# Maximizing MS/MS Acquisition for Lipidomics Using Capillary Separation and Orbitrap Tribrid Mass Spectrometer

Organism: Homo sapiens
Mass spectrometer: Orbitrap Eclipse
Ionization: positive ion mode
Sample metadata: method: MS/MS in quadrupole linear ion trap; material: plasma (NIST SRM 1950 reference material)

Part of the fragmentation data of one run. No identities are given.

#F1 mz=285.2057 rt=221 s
270.9680|7  269.0251|43  267.0651|22  261.9310|9  243.9890|22  225.0651|7  222.8790|14  216.1010|34  189.0911|7  187.0861|8  160.8590|19  159.9061|100  152.9551|7  143.9810|46  143.0240|34  142.0510|50  131.9911|7  125.0360|13  123.0481|7  121.0900|11  112.0060|8  109.0400|8  99.0430|61  95.1050|14  93.1110|10  89.9980|10  89.0760|15  88.0220|35  85.0411|12  80.9990|9  70.9840|7  69.0800|15  67.0360|11  62.9190|20  56.9530|24  54.9680|17

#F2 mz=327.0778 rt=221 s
268.9641|3  239.9910|5  222.0310|6  177.0220|5  174.9691|11  98.9441|100  56.9010|3

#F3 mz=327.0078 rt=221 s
310.1570|7  292.1920|3  283.2751|3  280.9701|5  275.3411|4  268.9240|4  251.9441|9  247.2510|3  239.0011|100  238.0320|5  233.9450|21  230.2270|5  229.1020|12  228.0830|3  226.9290|13  225.0990|40  221.0610|76  176.0681|4  174.8551|8  172.1660|7  154.0180|13  152.9270|4  149.1390|4  142.0800|9  138.1500|4  108.9721|3  98.9320|60  96.9560|4  90.9850|15  84.9080|4  72.9210|16  56.9120|5

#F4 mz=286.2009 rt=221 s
270.1090|46  254.1530|10  251.1850|21  245.0251|14  225.9950|17  225.0981|11  223.1760|14  218.9541|100  217.2111|20  216.8511|39  204.7810|11  201.0840|17  197.1240|13  172.0400|20  162.9480|32  160.9651|49  158.1890|12  144.9661|41  144.1070|16  143.0790|34  142.0550|12  135.0140|12  123.0161|14  112.9541|10  110.9530|16  97.0990|29  94.8821|18  87.9991|29  86.9380|10  85.0331|27  82.9831|11  73.0420|25  69.0220|27  67.0570|11  56.9571|80  54.9590|13

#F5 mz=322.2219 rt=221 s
305.1511|14  287.0260|20  280.9530|23  279.0130|14  265.0651|18  263.1940|12  249.1611|17  246.8550|16  235.1710|30  231.0210|9  213.0630|25  205.1260|13  193.0930|15  179.0281|19  160.8260|13  150.9190|22  149.1400|35  141.9880|10  138.8310|12  137.0011|34  134.8800|25  133.1751|11  129.0111|15  128.1430|13  123.0930|22  120.9830|42  112.9910|10  107.1210|13  98.9990|100  92.9740|10  88.9890|14  86.9760|12  85.1070|22  83.0250|21  59.0200|23  55.0640|16

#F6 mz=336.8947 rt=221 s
319.2061|17  309.0980|24  301.3111|10  295.1890|5  291.1251|21  258.0500|4  253.0381|8  246.8661|21  238.0590|7  231.1730|5  223.0780|7  221.1370|14  208.0310|5  202.0480|7  201.1220|9  199.0670|10  197.0391|11  191.0700|8  176.9410|9  174.9030|7  151.1021|10  148.9011|8  142.9850|6  142.0611|26  139.1610|7  132.9500|5  131.0780|12  121.0430|22  109.0600|10  105.0721|15  98.9440|8  94.9800|12  87.0220|100  83.0421|6  59.0481|24  56.9600|10

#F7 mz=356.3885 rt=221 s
338.2361|21  321.0521|6  303.1481|10  289.2310|7  286.0410|100  284.9481|59  281.1360|7  280.3151|9  270.0990|12  269.1860|26  262.9641|17  249.1760|20  248.8570|25  226.9480|9  224.2090|6  215.1430|6  190.1561|11  186.0490|6  176.0970|19  161.0431|21  156.0080|7  113.9770|15  109.1370|6  97.0091|12  91.0770|63  87.0700|22  82.9100|13  82.0110|7  75.0630|6  74.0820|26  72.9410|94  70.9970|16  68.9110|16  58.9370|7  58.0530|8  56.9950|41

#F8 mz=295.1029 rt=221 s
287.8560|16  283.9010|28  282.0981|38  274.9610|10  267.7390|19  263.3251|12  262.8990|10  254.8790|6  251.9800|10  230.0771|17  228.8970|6  228.0710|100  227.0800|63  226.1450|35  225.7760|12  225.1750|11  213.9960|8  212.0361|18  180.1130|10  152.8500|6  142.0300|17  125.0380|8  121.1541|9  111.0740|21  99.0000|50  95.0180|14  91.8830|16  88.0070|16  86.9810|29  81.9751|10  81.0341|7  73.0781|20  71.9690|18  66.9750|11  57.0150|24  54.9501|37

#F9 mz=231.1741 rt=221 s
213.0101|100  202.9301|44  189.1010|68  185.1100|50  174.8591|27  173.1770|18  171.0010|29  161.0981|79  158.9350|34  158.0081|32  155.1001|23  148.9130|22  147.0240|38  144.0450|38  135.1131|31  133.0810|43  131.0120|29  130.0660|30  123.0390|27  121.1120|39  119.0950|46  114.9550|36  111.1531|33  109.0311|23  107.1230|34  101.9690|20  100.9821|43  99.0460|21  97.0100|29  95.0400|18  93.0190|40  81.0120|37  72.9900|30  70.9971|22  57.0400|32  54.9941|56

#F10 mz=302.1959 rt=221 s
285.1500|100  266.7961|15  243.1340|37  231.1771|37  229.2710|15  227.2901|16  215.0121|43  212.9881|44  193.1130|15  191.2340|23  187.0940|37  185.0440|17  183.0701|14  175.1171|46  171.0670|18  164.9491|14  164.1710|29  159.9350|21  159.0041|19  155.0220|15  144.9711|27  144.0741|19  139.0560|22  131.0890|21  124.1371|24  123.0880|28  121.1090|27  108.9611|29  107.0470|22  102.1210|22  101.0340|21  100.0640|69  99.0540|92  95.0430|19  81.0460|21  57.0220|31

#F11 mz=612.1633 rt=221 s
576.4520|5  490.9590|4  459.0170|6  420.7171|11  417.2000|4  416.8370|12  401.9420|4  400.8410|6  396.2120|5  374.7620|5  373.2080|6  356.9820|100  356.2000|28  355.7851|11  355.0981|74  301.2800|15  300.8290|6  300.0251|12  299.0530|37  296.2771|5  286.0410|11  285.0520|16  282.3010|5  281.0640|10  276.2350|4  240.9820|11  239.1240|14  238.7520|6  223.1721|9  221.0240|16  167.1701|7  166.8050|4  148.8780|6  91.0740|7  72.9641|19  70.0770|6

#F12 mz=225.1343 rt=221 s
211.0480|6  209.0250|7  207.1150|8  197.1131|11  178.9501|4  169.0131|3  165.1021|7  155.1170|4  150.9250|4  148.9940|4  146.9971|18  143.1651|3  137.0271|3  133.0361|5  125.1311|5  123.1590|6  119.0581|3  109.0551|11  107.1311|4  105.0790|100  99.0321|11  97.1080|8  93.1130|3  84.9690|5  83.0111|6  81.0281|99  78.9871|31  73.0040|3  71.0030|3  68.9540|16  66.9760|5  56.9731|9  52.9930|5  43.0180|5

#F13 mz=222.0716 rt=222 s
207.9570|7  207.2050|3  204.0360|53  194.1980|4  179.9710|3  173.9960|3  165.8501|6  163.9090|4  162.0810|6  161.0970|6  158.0940|4  139.9440|3  137.8880|3  123.0650|5  122.0831|3  96.9940|4  96.0600|4  95.1130|12  92.0400|56  91.0331|100  87.0691|16  78.9780|3  74.9461|9  74.0930|56  73.0090|86  59.0901|3  57.0160|6  55.0171|3

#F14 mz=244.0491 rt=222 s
234.0310|5  226.0850|8  215.9931|19  213.8840|5  198.0780|5  188.0081|7  163.0930|4  162.0430|3  159.9080|35  157.9120|8  133.9450|3  132.0171|6  130.0000|8  114.0110|5  112.0270|14  109.0711|3  102.8690|4  95.0100|3  86.9520|3  84.9361|7  80.9851|4  73.0040|37  58.0450|3  54.9151|100

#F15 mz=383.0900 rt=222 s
365.4470|8  355.0540|6  332.8730|7  327.2390|19  326.9220|15  304.1960|7  287.9871|7  286.2040|11  285.2000|6  284.0271|6  275.3180|9  260.1041|19  259.7200|8  254.1311|7  242.2420|33  241.8320|100  232.9220|13  216.9420|8  216.0181|26  189.8320|12  189.1650|13  184.9240|7  175.0560|10  164.0490|6  148.9881|14  139.9450|7  125.1550|7  119.0620|9  113.8931|13  110.9601|8  101.9970|7  86.9150|8  83.0800|20  67.0111|9  64.9751|6  57.0261|10

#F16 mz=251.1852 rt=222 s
235.0630|69  234.0610|6  228.9810|7  223.9701|10  210.0300|7  207.8340|5  206.0091|10  196.1030|23  193.1251|14  192.1581|9  177.9720|10  174.9150|5  167.8230|5  164.1650|7  154.0940|8  150.9461|13  149.9130|24  148.9680|25  140.0970|11  136.0271|11  133.9990|6  132.9530|6  124.0230|7  123.0861|18  121.0281|16  119.9910|12  119.0080|6  111.0110|5  108.9550|11  100.9750|25  98.9561|15  96.9831|13  94.9871|8  60.0030|34  58.9470|100  56.9670|60

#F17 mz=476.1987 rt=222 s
406.8580|17  405.4791|17  372.0910|100  371.1450|22  357.0590|26  356.1620|25  338.2400|26  302.0171|51  300.9831|51  299.9710|83  298.0140|76  297.0930|76  296.2361|49  295.8780|21  295.2371|26  283.0311|23  242.0370|41  241.0470|61  240.1200|69  238.8970|49  227.9900|43  226.8421|59  226.0990|30  224.9620|32  224.0851|29  223.0700|69  222.2670|28  221.8390|37  221.0240|36  167.8461|41  166.9941|41  163.1140|21  150.9240|30  148.9470|65  91.0301|21  72.9620|40

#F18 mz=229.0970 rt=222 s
229.0950|74  151.0230|8  115.0991|14  114.1001|17  109.1220|6  108.0690|35  105.0050|4  100.9280|3  100.0650|100  97.0870|3  95.0130|4  88.1061|7  83.1000|10  80.9840|3  69.0830|34  56.9841|6  54.9610|14

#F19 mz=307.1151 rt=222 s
307.1121|100  289.0571|9  271.2500|3  261.1781|3  252.9660|4  251.0911|3  231.1941|4  229.0181|8  223.0310|4  219.0691|6  213.0780|26  209.2420|3  191.0040|5  183.0020|4  163.0470|8  161.0610|3  151.0970|4  149.1470|11  147.0220|4  137.1651|5  134.8960|4  132.9531|7  125.1591|4  123.1050|3  120.9430|89  111.1070|4  109.0991|8  100.9930|3  100.0760|7  99.0671|9  95.1140|11  90.9490|10  85.0950|4  80.9960|6  68.9950|4  56.9421|4

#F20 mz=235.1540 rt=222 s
218.1090|4  216.9990|6  189.2250|4  179.1040|100  175.2030|4  135.0650|4  133.0341|4  123.0161|9  110.9770|4  105.0280|3  101.1030|6  94.9960|9  57.0590|98

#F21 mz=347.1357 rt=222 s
329.4030|21  311.2540|17  301.9601|18  287.0540|25  283.3560|19  276.3220|36  275.0800|16  272.1501|18  266.8251|23  262.9640|32  258.9990|18  238.9920|50  235.2250|38  234.7651|28  224.1260|100  219.2310|33  217.2180|20  210.9621|36  192.8720|19  192.2060|18  191.0321|22  187.1450|17  185.0960|28  164.9150|23  151.8490|25  133.0071|21  129.0951|17  99.9830|18  85.0080|23  81.0310|33  72.9200|28  70.9990|26  68.9680|51  67.0060|31  57.0680|32  55.0291|19

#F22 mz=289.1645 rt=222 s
271.1740|27  242.8200|6  229.1110|16  228.7960|6  227.1570|10  215.1880|7  207.1510|10  193.1911|7  181.1391|8  177.1141|6  164.9351|6  163.9960|9  161.0190|12  157.0530|13  149.0380|12  145.0990|8  137.0901|7  135.1070|16  133.0470|17  124.9840|8  123.0641|24  120.9631|14  111.0460|15  109.0690|29  105.1041|6  99.0001|100  97.1091|6  95.0720|10  85.1100|10  81.0121|20  72.9931|6  71.0190|13  69.0490|12  64.9230|7  57.0040|21  54.9200|25

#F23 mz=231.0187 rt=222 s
220.9701|38  212.9861|100  203.0751|23  189.0280|50  184.8670|33  175.0710|54  173.0611|28  171.0730|28  166.9551|29  161.0280|83  158.8681|30  158.0060|45  157.0390|50  149.1080|42  147.0871|54  145.1180|25  140.9671|20  135.0040|35  132.9770|31  122.9270|24  120.9430|61  114.9550|27  108.9320|60  105.0060|44  101.8530|20  100.9220|47  100.0190|33  99.0191|61  97.0830|100  95.0730|32  93.0511|40  80.9800|59  72.9250|38  69.0001|57  56.9930|40  54.9170|51

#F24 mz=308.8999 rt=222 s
291.1490|4  290.7140|4  215.0101|4  207.0271|5  176.1820|3  151.1311|5  122.9560|27  116.9771|6  109.0901|6  97.0830|3  80.9460|3  68.9001|5  58.9711|100  56.9690|18

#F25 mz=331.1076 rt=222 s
313.3040|5  270.9890|5  229.1320|4  228.7920|4  225.1810|3  215.0410|5  203.2231|4  177.1430|3  175.0541|5  161.0341|3  148.9820|4  117.0811|9  108.0020|20  98.9781|100  95.0000|3  91.9780|4  90.9420|3  81.0651|6  73.0710|4  57.0431|5  54.9670|6

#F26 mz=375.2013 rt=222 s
372.8770|10  358.7530|12  357.1990|28  356.8800|15  352.0730|16  333.7130|8  321.1680|12  306.8210|7  304.2830|9  300.9860|23  297.3060|11  287.0010|28  286.0190|8  270.1660|9  269.1820|9  264.8871|9  263.2831|10  243.8760|7  214.9271|30  211.1890|7  189.0121|13  184.8420|8  175.9721|9  175.0450|8  171.9080|8  162.9810|7  109.0290|21  104.9400|12  99.1070|100  98.1140|9  94.9700|13  93.0081|19  91.0400|16  81.0090|12  68.9850|7  56.9480|9

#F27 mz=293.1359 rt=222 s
275.0570|4  247.1051|5  237.0840|15  234.8671|4  232.9091|6  209.0700|5  205.1281|4  203.0170|4  202.1571|4  193.1080|6  189.1370|4  181.0791|5  169.0790|5  163.0741|11  148.9650|9  144.9480|6  142.9720|4  134.9970|7  123.0110|9  121.0281|4  109.1040|6  107.0040|3  104.9471|4  101.0620|100  99.0220|3  95.1340|7  80.9240|5  70.9660|8  68.9921|11  58.9580|23  56.9610|7

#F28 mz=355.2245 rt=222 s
285.0280|100  268.9471|14  91.0410|57  73.0161|57

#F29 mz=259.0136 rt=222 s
241.9981|7  218.0861|6  216.0311|5  215.1161|3  213.9450|5  201.8990|4  190.1101|3  187.0561|4  185.9561|3  162.0191|7  159.9440|4  141.9660|5  135.1310|4  130.9690|5  118.9370|3  112.9850|100  110.9220|4  108.9840|5  107.0251|4  105.0040|4  98.9940|15  94.9591|5  81.0161|4  66.9730|3  54.9130|43

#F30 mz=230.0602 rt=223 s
219.9530|4  212.2350|6  211.9191|8  201.9771|17  193.9510|6  184.0261|12  174.0420|9  171.9380|5  170.0490|4  167.0680|4  156.0290|6  154.9030|4  153.0111|8  148.8991|4  148.1180|9  141.9650|9  140.8210|5  130.0151|5  125.0560|4  121.0921|4  119.0020|5  116.0421|6  115.1390|10  114.0800|14  109.1460|9  107.9111|13  101.1121|66  100.0711|100  88.9701|6  88.1040|5  71.9340|4  70.9900|4  69.9861|12  68.9381|19  56.9920|9  55.9240|5
